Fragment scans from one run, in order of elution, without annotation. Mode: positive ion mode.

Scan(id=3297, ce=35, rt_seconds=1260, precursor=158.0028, peak_mz=np.array([117.0213, 107.0410]), relInt=np.array([1000, 287]))

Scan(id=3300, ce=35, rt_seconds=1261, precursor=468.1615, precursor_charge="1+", peak_mz=np.array([424.2402, 380.2198, 406.1573, 362.2505, 320.2606, 382.1471, 450.3681, 449.7166]), relInt=np.array([1000, 538, 122, 86, 32, 32, 30, 28]))

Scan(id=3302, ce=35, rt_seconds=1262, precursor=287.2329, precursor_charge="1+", peak_mz=np.array([200.0831, 132.1054, 182.1706, 241.2520, 130.1663, 228.2041, 126.1411, 183.1467, 201.0899, 210.1962]), relInt=np.array([1000, 989, 707, 526, 371, 284, 138, 119, 119, 55]))

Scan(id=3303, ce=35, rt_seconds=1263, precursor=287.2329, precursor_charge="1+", peak_mz=np.array([200.1134, 132.1319, 182.1434, 130.1090, 241.2529, 201.1778, 228.1191, 126.0929, 183.2113, 242.3013]), relInt=np.array([1000, 950, 618, 410, 376, 280, 254, 162, 156, 119]))

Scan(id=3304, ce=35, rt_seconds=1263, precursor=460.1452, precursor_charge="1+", peak_mz=np.array([424.9633, 177.0646, 424.3476, 442.7933, 407.1148, 442.1231, 195.1319, 388.8662, 423.6745, 211.1668]), relInt=np.array([1000, 319, 186, 138, 126, 113, 109, 82, 69, 45]))

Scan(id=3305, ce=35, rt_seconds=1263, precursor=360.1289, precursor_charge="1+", peak_mz=np.array([249.0314, 266.0863, 231.0064, 248.3120, 145.0134, 300.3194, 127.0654, 342.1048, 289.1275, 229.2345]), relInt=np.array([1000, 572, 235, 217, 97, 88, 71, 48, 40, 25]))

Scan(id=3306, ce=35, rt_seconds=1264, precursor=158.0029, peak_mz=np.array([116.9875, 106.9749]), relInt=np.array([1000, 281]))

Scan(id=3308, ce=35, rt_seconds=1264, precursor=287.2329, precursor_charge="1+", peak_mz=np.array([200.0825, 132.1293, 182.1854, 241.2288, 130.1336, 228.0740, 126.1613, 183.2310, 201.1978, 133.1698]), relInt=np.array([1000, 842, 568, 388, 379, 193, 81, 74, 69, 50]))

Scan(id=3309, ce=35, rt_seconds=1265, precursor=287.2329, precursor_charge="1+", peak_mz=np.array([132.1298, 200.1048, 182.1648, 130.0953, 241.2344, 228.1895, 201.1644, 183.1422, 133.1625, 229.2523]), relInt=np.array([1000, 877, 554, 334, 312, 298, 237, 151, 118, 67]))

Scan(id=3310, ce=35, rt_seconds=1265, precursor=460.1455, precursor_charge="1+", peak_mz=np.array([425.0113, 177.0585, 442.6825, 406.8122, 424.1045, 195.1580, 388.8127, 285.0943, 441.4950, 303.1210]), relInt=np.array([1000, 257, 245, 161, 150, 91, 68, 46, 41, 25]))

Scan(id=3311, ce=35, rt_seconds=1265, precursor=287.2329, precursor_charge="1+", peak_mz=np.array([132.1528, 201.1469, 202.1947, 86.1134, 133.1214, 183.2076, 200.1102, 182.1923, 134.1345, 228.9722]), relInt=np.array([1000, 931, 778, 685, 677, 587, 486, 461, 417, 387]))

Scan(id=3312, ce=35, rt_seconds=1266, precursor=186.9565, peak_mz=np.array([145.9689, 115.0493, 124.9616, 143.0048, 97.1194, 163.8832, 129.0156]), relInt=np.array([1000, 306, 255, 224, 186, 99, 97]))

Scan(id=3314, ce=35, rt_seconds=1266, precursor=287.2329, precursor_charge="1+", peak_mz=np.array([132.1484, 200.0463, 182.1434, 241.2061, 130.0665, 228.1004, 201.1531, 126.1515, 133.1616, 242.2439]), relInt=np.array([1000, 864, 684, 509, 432, 323, 149, 130, 96, 67]))

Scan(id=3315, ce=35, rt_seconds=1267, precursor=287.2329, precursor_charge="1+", peak_mz=np.array([200.0833, 132.1573, 182.1517, 130.0769, 241.2520, 228.1932, 201.1870, 126.1487, 183.2272, 229.2662]), relInt=np.array([1000, 901, 647, 358, 350, 280, 235, 141, 122, 61]))

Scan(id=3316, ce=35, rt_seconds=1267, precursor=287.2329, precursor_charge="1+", peak_mz=np.array([132.0761, 202.1051, 201.1402, 133.1352, 184.2184, 200.1697, 230.2298, 183.1862, 182.1665, 130.1000]), relInt=np.array([1000, 933, 546, 500, 383, 333, 296, 294, 286, 204]))

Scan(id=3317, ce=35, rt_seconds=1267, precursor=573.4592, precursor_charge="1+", peak_mz=np.array([287.2309]), relInt=np.array([1000]))

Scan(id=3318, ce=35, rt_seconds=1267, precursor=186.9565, peak_mz=np.array([145.9464, 115.0723, 142.9131, 124.9799, 97.0194, 163.9584, 129.0389]), relInt=np.array([1000, 302, 238, 233, 171, 96, 86]))

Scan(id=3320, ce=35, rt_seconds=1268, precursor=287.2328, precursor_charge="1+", peak_mz=np.array([132.0566, 200.0556, 182.1390, 86.0898, 130.1517, 241.2607, 228.1492, 126.1502, 201.0827, 242.2608]), relInt=np.array([1000, 927, 710, 707, 474, 408, 330, 125, 121, 112]))

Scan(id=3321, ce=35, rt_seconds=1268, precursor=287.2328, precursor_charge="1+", peak_mz=np.array([132.1315, 200.1465, 182.1341, 86.1151, 130.1118, 201.1917, 241.2104, 228.1294, 183.1649, 242.2356]), relInt=np.array([1000, 809, 661, 619, 435, 386, 304, 273, 242, 173]))

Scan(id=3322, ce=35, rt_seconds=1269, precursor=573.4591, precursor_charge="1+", peak_mz=np.array([287.2360]), relInt=np.array([1000]))

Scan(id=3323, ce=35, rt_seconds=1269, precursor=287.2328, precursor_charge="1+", peak_mz=np.array([202.1165, 132.1069, 201.1165, 183.1640, 200.0713, 230.2119, 182.1505, 130.1108, 229.1722, 242.2366]), relInt=np.array([1000, 985, 833, 566, 508, 443, 367, 338, 294, 237]))

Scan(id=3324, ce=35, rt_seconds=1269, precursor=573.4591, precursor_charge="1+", peak_mz=np.array([287.2729, 288.2451]), relInt=np.array([1000, 221]))

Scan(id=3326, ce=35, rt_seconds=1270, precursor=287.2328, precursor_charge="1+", peak_mz=np.array([200.0830, 182.2017, 241.2001, 130.1251, 228.1359, 201.0535, 183.1940, 210.1439, 112.0949, 157.8735]), relInt=np.array([1000, 806, 421, 390, 297, 97, 70, 56, 55, 21]))

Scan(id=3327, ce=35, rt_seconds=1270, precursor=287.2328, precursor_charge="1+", peak_mz=np.array([132.1490, 200.0613, 182.1875, 201.0916, 241.1714, 228.1731, 133.1780, 126.1706, 229.2921, 131.1416]), relInt=np.array([1000, 945, 611, 420, 326, 319, 190, 108, 97, 85]))

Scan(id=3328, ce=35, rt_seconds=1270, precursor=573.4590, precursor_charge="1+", peak_mz=np.array([287.2299]), relInt=np.array([1000]))

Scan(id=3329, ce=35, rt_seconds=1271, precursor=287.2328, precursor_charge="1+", peak_mz=np.array([132.1539, 202.1511, 86.1019, 184.2310, 201.0574, 133.1126, 183.1742, 230.2180, 200.0813, 182.1481]), relInt=np.array([1000, 982, 624, 611, 569, 531, 433, 320, 302, 260]))

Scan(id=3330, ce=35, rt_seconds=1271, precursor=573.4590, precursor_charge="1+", peak_mz=np.array([287.2294, 288.2496]), relInt=np.array([1000, 419]))

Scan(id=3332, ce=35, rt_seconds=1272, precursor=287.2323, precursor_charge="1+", peak_mz=np.array([132.1555, 200.0529, 182.1411, 130.1748, 241.2743, 228.0791, 201.1735, 242.2484, 229.2412, 183.2372]), relInt=np.array([1000, 925, 547, 394, 361, 236, 138, 91, 71, 70]))

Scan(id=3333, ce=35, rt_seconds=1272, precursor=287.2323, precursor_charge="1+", peak_mz=np.array([132.1239, 200.0906, 182.1555, 130.1014, 241.2029, 201.2302, 228.1923, 183.1704, 242.2743, 229.2834]), relInt=np.array([1000, 914, 633, 344, 329, 322, 250, 225, 154, 112]))

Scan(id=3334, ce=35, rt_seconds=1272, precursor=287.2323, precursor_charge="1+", peak_mz=np.array([202.1728, 132.0938, 201.1366, 133.1352, 184.2138, 183.1856, 182.1425, 200.0558, 230.2253, 130.0977]), relInt=np.array([1000, 957, 755, 659, 548, 432, 402, 370, 316, 252]))

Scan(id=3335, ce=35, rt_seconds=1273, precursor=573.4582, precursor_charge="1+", peak_mz=np.array([287.2312]), relInt=np.array([1000]))

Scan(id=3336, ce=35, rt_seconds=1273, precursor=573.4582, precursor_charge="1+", peak_mz=np.array([287.2339, 288.2386, 556.0200]), relInt=np.array([1000, 909, 21]))

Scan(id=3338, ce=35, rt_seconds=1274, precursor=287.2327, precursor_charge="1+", peak_mz=np.array([200.0760, 132.1102, 182.1971, 241.2263, 130.1617, 228.1818, 126.1620, 201.1385, 133.1645, 229.2586]), relInt=np.array([1000, 941, 609, 493, 346, 278, 198, 68, 68, 44]))

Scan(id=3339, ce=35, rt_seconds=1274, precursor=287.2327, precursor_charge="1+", peak_mz=np.array([200.0732, 132.1246, 182.1250, 130.0895, 241.2391, 228.1483, 201.1676, 126.0996, 183.1415, 229.1828]), relInt=np.array([1000, 992, 606, 404, 401, 290, 244, 137, 129, 79]))

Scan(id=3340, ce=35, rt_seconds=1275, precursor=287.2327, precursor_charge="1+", peak_mz=np.array([132.0928, 202.1599, 243.3008, 184.1688, 201.1323, 133.0853, 183.1729, 230.1629, 182.1101, 200.0640]), relInt=np.array([1000, 896, 755, 685, 665, 649, 497, 482, 469, 384]))

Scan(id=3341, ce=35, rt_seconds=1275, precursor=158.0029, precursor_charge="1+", peak_mz=np.array([117.0247, 106.9929]), relInt=np.array([1000, 272]))

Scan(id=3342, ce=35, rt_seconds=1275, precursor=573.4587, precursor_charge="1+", peak_mz=np.array([287.3075, 301.3295, 555.1837]), relInt=np.array([1000, 20, 20]))

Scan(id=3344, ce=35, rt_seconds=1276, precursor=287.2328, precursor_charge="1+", peak_mz=np.array([132.1418, 200.0827, 241.2416, 182.1600, 130.1380, 228.1482, 126.1180, 201.1635, 242.2557, 183.1475]), relInt=np.array([1000, 945, 718, 629, 369, 287, 176, 152, 118, 61]))

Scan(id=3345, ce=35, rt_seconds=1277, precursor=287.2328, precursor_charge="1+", peak_mz=np.array([132.0837, 200.1144, 241.2612, 182.1837, 130.1003, 228.1782, 201.2391, 133.1512, 126.1494, 229.2725]), relInt=np.array([1000, 928, 660, 646, 352, 265, 232, 175, 122, 80]))

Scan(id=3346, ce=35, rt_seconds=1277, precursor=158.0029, peak_mz=np.array([117.0258, 107.0352]), relInt=np.array([1000, 266]))

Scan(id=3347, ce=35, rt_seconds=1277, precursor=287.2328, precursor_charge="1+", peak_mz=np.array([202.1756, 243.2874, 201.0498, 183.1357, 242.3008, 133.1049, 184.1377, 182.2330, 200.1235, 271.1944]), relInt=np.array([1000, 937, 639, 523, 500, 496, 472, 465, 402, 281]))

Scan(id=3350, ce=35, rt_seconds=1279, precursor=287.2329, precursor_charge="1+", peak_mz=np.array([241.2262, 200.1395, 132.1168, 86.1036, 182.1055, 130.1636, 228.1800, 201.1673, 133.1046, 140.1493]), relInt=np.array([1000, 901, 851, 712, 562, 316, 239, 96, 81, 70]))

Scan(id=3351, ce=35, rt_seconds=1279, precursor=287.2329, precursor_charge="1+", peak_mz=np.array([241.2319, 132.1036, 200.0701, 182.1716, 130.1399, 228.1370, 201.2084, 183.1781, 133.1039, 140.1623]), relInt=np.array([1000, 793, 780, 516, 254, 222, 167, 105, 100, 60]))

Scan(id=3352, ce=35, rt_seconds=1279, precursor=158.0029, peak_mz=np.array([117.0028, 107.0378]), relInt=np.array([1000, 253]))

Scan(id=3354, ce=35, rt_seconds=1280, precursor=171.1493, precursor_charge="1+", peak_mz=np.array([153.1394, 130.0648, 143.0359, 126.9340, 101.0888, 125.1271, 97.1047, 114.0715, 135.1447, 147.8495]), relInt=np.array([1000, 604, 307, 122, 91, 89, 69, 69, 53, 49]))

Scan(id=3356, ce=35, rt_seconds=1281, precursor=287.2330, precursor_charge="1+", peak_mz=np.array([241.2590, 132.1185, 200.1459, 182.1864, 242.2176, 228.2118, 201.1961, 140.1398, 183.1516, 186.1402]), relInt=np.array([1000, 697, 600, 437, 175, 151, 110, 71, 57, 51]))

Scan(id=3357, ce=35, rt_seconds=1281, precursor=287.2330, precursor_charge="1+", peak_mz=np.array([241.2011, 200.0976, 132.1172, 182.1889, 242.2164, 130.1374, 228.1544, 201.2161, 126.1193, 140.1283]), relInt=np.array([1000, 651, 641, 459, 236, 194, 182, 95, 76, 61]))

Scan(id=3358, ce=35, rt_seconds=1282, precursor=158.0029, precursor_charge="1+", peak_mz=np.array([117.0160, 107.0261]), relInt=np.array([1000, 274]))

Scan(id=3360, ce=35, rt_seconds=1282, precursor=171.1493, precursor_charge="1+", peak_mz=np.array([89.0743, 72.0971, 153.0263, 130.1067, 143.1182]), relInt=np.array([1000, 163, 58, 36, 21]))

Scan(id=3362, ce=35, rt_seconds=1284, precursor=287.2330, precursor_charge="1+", peak_mz=np.array([241.2260, 132.0952, 200.0714, 182.1308, 130.0897, 242.2685, 228.1320, 140.1558, 269.0753, 201.0905]), relInt=np.array([1000, 721, 650, 463, 237, 180, 152, 108, 106, 87]))

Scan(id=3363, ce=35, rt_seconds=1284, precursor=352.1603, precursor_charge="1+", peak_mz=np.array([195.1402, 298.9628, 248.9718, 317.0231, 281.1878, 177.1853, 153.0860, 231.0443, 189.0437, 266.0659]), relInt=np.array([1000, 857, 758, 370, 321, 258, 249, 159, 112, 109]))

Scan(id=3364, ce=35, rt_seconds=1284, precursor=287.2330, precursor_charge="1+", peak_mz=np.array([241.2120, 242.1899, 132.1271, 200.1127, 182.1532, 201.1661, 130.1447, 270.1431, 228.0609, 183.1408]), relInt=np.array([1000, 792, 788, 688, 464, 417, 262, 202, 195, 190]))

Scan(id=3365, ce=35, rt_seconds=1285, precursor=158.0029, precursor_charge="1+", peak_mz=np.array([117.0329, 107.0035]), relInt=np.array([1000, 288]))

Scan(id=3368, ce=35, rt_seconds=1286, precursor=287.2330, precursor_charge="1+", peak_mz=np.array([241.2560, 132.1282, 200.1288, 182.1407, 130.1290, 269.1732, 228.1937, 242.2878, 201.1776, 268.1921]), relInt=np.array([1000, 779, 738, 547, 200, 193, 191, 169, 127, 115]))

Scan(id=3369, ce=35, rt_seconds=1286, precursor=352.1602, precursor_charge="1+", peak_mz=np.array([195.1199, 298.9818, 248.9848, 281.0382, 316.9299, 153.1822, 177.0753, 230.9386, 248.2747, 189.1679]), relInt=np.array([1000, 760, 724, 362, 360, 228, 219, 179, 171, 99]))

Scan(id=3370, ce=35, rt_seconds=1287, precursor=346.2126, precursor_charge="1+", peak_mz=np.array([259.0953, 231.0723, 159.1966, 188.1075, 185.1751, 187.0822, 241.1302, 205.0779, 242.1732, 130.1572]), relInt=np.array([1000, 732, 500, 388, 293, 263, 256, 189, 158, 109]))

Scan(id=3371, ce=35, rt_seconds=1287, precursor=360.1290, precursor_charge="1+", peak_mz=np.array([189.0520, 231.0105, 248.0971, 288.9660, 266.1146, 307.0228, 203.1402, 127.0203, 161.1239, 325.0361]), relInt=np.array([1000, 740, 711, 639, 610, 597, 545, 524, 437, 422]))

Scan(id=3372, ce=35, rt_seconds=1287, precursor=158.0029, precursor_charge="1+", peak_mz=np.array([116.9863, 107.0291]), relInt=np.array([1000, 267]))

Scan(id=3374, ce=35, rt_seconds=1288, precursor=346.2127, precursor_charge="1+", peak_mz=np.array([259.0793, 231.0784, 159.1404, 188.2220, 185.0805, 241.1525, 187.1432, 132.1434, 242.0950, 205.1394]), relInt=np.array([1000, 666, 580, 500, 331, 266, 262, 227, 224, 201]))

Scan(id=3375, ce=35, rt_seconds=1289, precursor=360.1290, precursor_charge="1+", peak_mz=np.array([189.0201, 230.9376, 248.1046, 306.8998, 289.0729, 324.8529, 266.0855, 203.1061, 127.0294, 161.1139]), relInt=np.array([1000, 781, 681, 609, 576, 570, 544, 513, 459, 426]))

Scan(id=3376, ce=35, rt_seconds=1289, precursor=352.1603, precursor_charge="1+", peak_mz=np.array([195.0662, 248.8300, 299.0851, 316.8523, 281.0908, 177.1070, 231.0094, 298.3667, 189.1228, 266.1027]), relInt=np.array([1000, 867, 698, 414, 342, 193, 165, 122, 97, 93]))

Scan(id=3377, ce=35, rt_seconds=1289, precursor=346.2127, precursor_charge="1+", peak_mz=np.array([259.1447, 231.0834, 159.1063, 188.0847, 185.0685, 241.1328, 187.1523, 260.2123, 242.1564, 205.0544]), relInt=np.array([1000, 721, 579, 493, 296, 293, 239, 226, 205, 195]))

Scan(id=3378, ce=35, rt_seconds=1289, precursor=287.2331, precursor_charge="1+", peak_mz=np.array([200.0402, 241.2150, 132.1719, 182.1913, 259.1181, 228.1413, 269.1443, 186.2197, 140.1741, 188.0129]), relInt=np.array([1000, 994, 988, 625, 368, 236, 203, 62, 48, 35]))

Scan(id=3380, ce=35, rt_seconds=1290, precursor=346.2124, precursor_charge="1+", peak_mz=np.array([259.1421, 231.0754, 159.1142, 188.1134, 185.1316, 241.1112, 132.1086, 187.0963, 205.0453, 242.1491]), relInt=np.array([1000, 703, 591, 439, 335, 277, 215, 215, 176, 169]))

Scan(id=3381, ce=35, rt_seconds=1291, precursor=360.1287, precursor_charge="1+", peak_mz=np.array([189.0751, 230.9913, 248.0507, 306.9250, 203.1278, 324.8607, 266.0885, 161.1572, 289.1731, 126.9624]), relInt=np.array([1000, 665, 659, 650, 536, 529, 491, 454, 444, 427]))

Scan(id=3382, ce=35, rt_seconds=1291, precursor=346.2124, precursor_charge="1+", peak_mz=np.array([259.1370, 231.1175, 159.1162, 188.1403, 185.1207, 241.1532, 187.1873, 205.0473, 260.1345, 242.1962]), relInt=np.array([1000, 721, 547, 441, 313, 292, 271, 202, 202, 197]))

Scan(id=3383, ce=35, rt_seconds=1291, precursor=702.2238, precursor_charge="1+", peak_mz=np.array([682.7573, 683.7362, 530.0916, 531.0104, 665.3244, 692.3785, 656.1636, 546.5296, 513.1293, 662.9341]), relInt=np.array([1000, 488, 475, 446, 393, 357, 309, 306, 261, 247]))

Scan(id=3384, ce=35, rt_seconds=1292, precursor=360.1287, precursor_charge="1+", peak_mz=np.array([189.0044, 289.9686, 308.1171, 230.9814, 248.9925, 126.9647, 247.9933, 231.9259, 326.1292, 265.9539]), relInt=np.array([1000, 699, 592, 587, 587, 523, 489, 460, 440, 424]))

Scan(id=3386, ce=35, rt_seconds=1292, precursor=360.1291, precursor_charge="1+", peak_mz=np.array([189.1101, 248.0532, 230.9211, 306.9401, 265.9512, 288.8940, 324.8846, 203.1320, 126.9721, 161.1517]), relInt=np.array([1000, 711, 689, 662, 615, 586, 571, 495, 481, 405]))

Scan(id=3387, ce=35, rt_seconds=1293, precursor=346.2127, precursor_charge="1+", peak_mz=np.array([259.1164, 231.1566, 159.1440, 188.1141, 185.0958, 241.1119, 187.1856, 205.1841, 132.1422, 242.1006]), relInt=np.array([1000, 679, 481, 351, 266, 242, 238, 213, 191, 142]))

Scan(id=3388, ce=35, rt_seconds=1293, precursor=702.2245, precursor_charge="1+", peak_mz=np.array([693.2717, 683.3932, 684.3892, 685.7968, 455.4598, 427.4301, 681.1741, 530.4066, 616.0408, 533.0617]), relInt=np.array([1000, 918, 625, 434, 343, 310, 309, 300, 289, 233]))

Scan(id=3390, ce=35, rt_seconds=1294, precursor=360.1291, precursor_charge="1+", peak_mz=np.array([189.0291, 230.8641, 231.9373, 249.0515, 247.9651, 290.1121, 307.0936, 308.0499, 127.0069, 324.9288]), relInt=np.array([1000, 930, 708, 683, 657, 644, 597, 591, 563, 554]))

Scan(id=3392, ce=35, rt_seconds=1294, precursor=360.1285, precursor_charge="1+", peak_mz=np.array([189.0328, 230.8831, 306.9676, 248.0323, 288.8940, 324.8184, 265.9973, 203.1671, 127.0146, 161.1303]), relInt=np.array([1000, 821, 690, 681, 604, 562, 561, 521, 515, 447]))

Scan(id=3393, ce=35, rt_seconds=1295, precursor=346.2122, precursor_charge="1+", peak_mz=np.array([259.1234, 231.0696, 159.1501, 188.1045, 241.1497, 185.1434, 187.0580, 205.1113, 242.1441, 132.1562]), relInt=np.array([1000, 786, 531, 367, 282, 266, 256, 184, 180, 167]))

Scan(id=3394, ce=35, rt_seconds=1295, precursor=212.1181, peak_mz=np.array([195.1066, 119.0993, 94.1166, 191.1828, 199.8769]), relInt=np.array([1000, 983, 920, 306, 175]))

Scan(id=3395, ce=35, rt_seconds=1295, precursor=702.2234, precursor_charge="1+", peak_mz=np.array([583.3580, 529.4822, 684.0380, 617.3154, 537.2678, 642.9804, 686.3586, 432.8620, 539.2221, 509.0482]), relInt=np.array([1000, 521, 412, 365, 353, 350, 344, 297, 271, 211]))

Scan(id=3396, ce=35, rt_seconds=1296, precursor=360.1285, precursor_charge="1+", peak_mz=np.array([189.0182, 230.8126, 231.9290, 248.1913, 249.0896, 325.9780, 204.1217, 307.9782, 190.0461, 266.0843]), relInt=np.array([1000, 810, 683, 660, 637, 602, 568, 551, 527, 466]))

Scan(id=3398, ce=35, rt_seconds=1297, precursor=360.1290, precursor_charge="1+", peak_mz=np.array([189.0306, 230.8885, 248.0840, 306.9598, 288.9167, 266.0148, 203.0778, 324.9294, 127.0068, 161.1260]), relInt=np.array([1000, 883, 686, 638, 576, 561, 549, 500, 478, 414]))

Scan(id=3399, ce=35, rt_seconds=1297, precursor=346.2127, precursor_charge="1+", peak_mz=np.array([259.1986, 231.1477, 159.1018, 188.1403, 185.0894, 241.1457, 187.0829, 205.0745, 132.1313, 242.2155]), relInt=np.array([1000, 673, 480, 404, 298, 268, 263, 196, 167, 119]))

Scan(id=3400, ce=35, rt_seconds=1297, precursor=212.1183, peak_mz=np.array([119.1318, 195.1355, 199.8879]), relInt=np.array([1000, 885, 74]))

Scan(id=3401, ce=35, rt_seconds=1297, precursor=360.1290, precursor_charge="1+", peak_mz=np.array([189.0501, 230.8103, 248.1142, 266.0468, 249.1021, 307.9613, 289.9400, 231.9497, 126.9767, 203.0443]), relInt=np.array([1000, 924, 635, 539, 532, 483, 471, 434, 432, 372]))

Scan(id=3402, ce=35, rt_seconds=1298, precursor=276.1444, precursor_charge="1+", peak_mz=np.array([220.0623]), relInt=np.array([1000]))

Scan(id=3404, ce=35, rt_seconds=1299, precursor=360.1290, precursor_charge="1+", peak_mz=np.array([189.0234, 230.9496, 248.0845, 306.9042, 288.9426, 324.8681, 203.0822, 265.9957, 126.9844, 161.0829]), relInt=np.array([1000, 831, 788, 740, 651, 592, 569, 569, 546, 487]))

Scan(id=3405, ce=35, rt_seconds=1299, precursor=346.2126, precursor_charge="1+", peak_mz=np.array([259.2200, 231.1115, 159.1244, 188.1222, 185.1428, 241.1249, 186.9874, 205.1706, 242.1599, 287.0784]), relInt=np.array([1000, 701, 546, 412, 327, 305, 242, 162, 159, 85]))

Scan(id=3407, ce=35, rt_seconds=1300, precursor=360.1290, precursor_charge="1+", peak_mz=np.array([189.0436, 325.8703, 230.8785, 249.1119, 290.0344, 231.9283, 190.0816, 308.0518, 204.0585, 162.1632]), relInt=np.array([1000, 834, 830, 820, 776, 767, 690, 678, 614, 511]))

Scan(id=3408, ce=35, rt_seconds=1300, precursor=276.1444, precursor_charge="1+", peak_mz=np.array([220.0735, 258.3018]), relInt=np.array([1000, 23]))

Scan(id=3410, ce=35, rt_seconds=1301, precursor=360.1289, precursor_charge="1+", peak_mz=np.array([189.0750, 230.9140, 306.9186, 248.0489, 324.8392, 265.9681, 289.0388, 126.9180, 203.1039, 161.1309]), relInt=np.array([1000, 794, 713, 683, 582, 581, 575, 538, 513, 438]))

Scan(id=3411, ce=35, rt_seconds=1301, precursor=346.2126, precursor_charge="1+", peak_mz=np.array([259.1055, 231.1729, 159.1471, 188.1797, 241.1124, 185.1050, 187.1389, 205.1275, 242.2194, 132.1170]), relInt=np.array([1000, 666, 500, 422, 315, 295, 218, 184, 167, 160]))

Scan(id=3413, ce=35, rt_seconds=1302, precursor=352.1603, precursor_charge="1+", peak_mz=np.array([248.8737, 316.9185, 230.9194, 299.0453, 127.1027, 195.0589, 315.9456, 213.1513, 281.1656, 266.0657]), relInt=np.array([1000, 738, 400, 126, 89, 60, 44, 39, 35, 30]))

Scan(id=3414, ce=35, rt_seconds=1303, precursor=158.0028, peak_mz=np.array([117.0269, 107.0862]), relInt=np.array([1000, 295]))

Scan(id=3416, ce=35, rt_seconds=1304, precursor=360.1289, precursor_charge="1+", peak_mz=np.array([189.0539, 230.9883, 306.9193, 248.0555, 288.9472, 324.8249, 265.9781, 203.1073, 126.9331, 161.1238]), relInt=np.array([1000, 785, 709, 686, 620, 583, 579, 486, 483, 346]))

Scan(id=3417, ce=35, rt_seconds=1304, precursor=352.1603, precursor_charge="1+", peak_mz=np.array([248.8858, 316.8758, 231.0988, 298.9910, 127.1046, 316.2360, 281.0349, 195.1480, 213.0406, 315.3229]), relInt=np.array([1000, 770, 387, 140, 112, 96, 48, 47, 40, 33]))

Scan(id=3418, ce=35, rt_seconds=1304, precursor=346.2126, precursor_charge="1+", peak_mz=np.array([259.2104, 231.0466, 159.2011, 187.1245, 241.1365, 188.1767, 185.1311, 242.2269, 132.1621, 205.0830]), relInt=np.array([1000, 704, 609, 283, 277, 274, 261, 182, 145, 138]))

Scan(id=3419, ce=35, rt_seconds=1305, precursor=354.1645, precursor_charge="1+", peak_mz=np.array([248.8138, 251.0766, 318.9103, 230.9791, 318.2664, 250.3158, 105.0766, 127.1369, 316.8271, 336.1411]), relInt=np.array([1000, 810, 713, 356, 179, 175, 169, 163, 154, 143]))

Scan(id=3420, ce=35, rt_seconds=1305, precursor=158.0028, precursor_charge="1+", peak_mz=np.array([117.0433, 107.0191]), relInt=np.array([1000, 265]))

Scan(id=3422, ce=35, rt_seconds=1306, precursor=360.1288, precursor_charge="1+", peak_mz=np.array([189.1161, 306.9279, 288.9302, 248.1566, 324.8969, 265.9677, 203.0237, 161.1080, 127.1333, 231.1720]), relInt=np.array([1000, 628, 596, 591, 535, 533, 419, 396, 364, 313]))

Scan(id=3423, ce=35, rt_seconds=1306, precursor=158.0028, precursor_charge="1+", peak_mz=np.array([117.0531, 107.0101]), relInt=np.array([1000, 264]))

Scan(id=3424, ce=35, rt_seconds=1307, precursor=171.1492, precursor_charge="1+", peak_mz=np.array([89.1034, 153.0735, 72.1018, 154.1375, 129.8425, 136.0802, 143.0924]), relInt=np.array([1000, 229, 167, 83, 61, 43, 26]))

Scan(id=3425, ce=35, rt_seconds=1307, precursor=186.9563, peak_mz=np.array([145.9385, 115.0611, 142.9167, 124.9439, 97.0713, 163.9410, 129.0017, 169.1269, 88.1181]), relInt=np.array([1000, 293, 244, 231, 174, 97, 94, 63, 38]))

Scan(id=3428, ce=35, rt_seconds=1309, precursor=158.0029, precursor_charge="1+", peak_mz=np.array([117.0315, 97.0480, 107.0215, 115.0274, 139.1236, 118.1031, 128.9819, 95.0870]), relInt=np.array([1000, 429, 252, 74, 64, 50, 46, 29]))

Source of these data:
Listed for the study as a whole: Physcomitrium patens, blank sample
Instrument: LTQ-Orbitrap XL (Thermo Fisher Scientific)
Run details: tissue: gametophore; strain: Gransden; treatment: 18O treatment
Study: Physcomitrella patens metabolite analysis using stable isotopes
